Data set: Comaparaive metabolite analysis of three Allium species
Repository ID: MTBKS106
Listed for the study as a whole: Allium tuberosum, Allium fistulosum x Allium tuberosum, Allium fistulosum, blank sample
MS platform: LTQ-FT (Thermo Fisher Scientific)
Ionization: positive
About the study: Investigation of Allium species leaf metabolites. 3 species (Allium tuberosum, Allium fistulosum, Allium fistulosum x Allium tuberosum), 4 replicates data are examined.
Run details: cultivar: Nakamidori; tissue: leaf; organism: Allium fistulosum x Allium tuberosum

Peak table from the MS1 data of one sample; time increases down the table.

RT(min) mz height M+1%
15.71 935.267 7.2e4 -
15.74 873.140 7.1e4 38
15.74 872.133 5.6e4 -
15.74 826.127 3.8e4 -
15.74 455.599 2.9e4 -
15.74 628.195 1.9e4 -
15.76 799.679 4.5e4 -
15.76 249.206 4.0e4 -
15.76 792.692 3.2e4 -
15.76 773.085 1.9e4 -
15.76 224.186 1.9e4 -
15.76 773.316 1.5e4 -
15.79 1159.322 6.3e4 94
15.79 1185.779 5.4e4 -
15.79 266.233 4.9e4 -
15.79 142.098 4.4e4 -
15.79 1186.742 3.4e4 -
15.79 236.184 3.3e4 -
15.79 554.176 3.1e4 -
15.79 611.164 2.7e4 -
15.79 378.039 2.7e4 -
15.82 1232.353 5.7e4 136
15.85 920.257 9.7e4 23
15.85 1259.310 9.5e4 107
15.85 235.178 2.6e4 -
15.85 1232.810 1.5e4 -
15.88 919.225 9.7e4 -
15.88 919.298 7.1e4 -
15.88 1019.199 5.5e4 -
15.88 919.319 2.8e4 -
15.88 381.036 2.4e4 -
15.88 1014.220 2.3e4 -
15.88 480.157 2.1e4 -
15.88 198.185 2.1e4 -
15.91 446.089 4.1e4 -
15.94 810.400 4.5e4 -
15.94 297.057 3.5e4 -
15.98 610.295 1.8e4 -
16.08 306.999 3.8e4 -
16.17 609.289 5.6e4 -
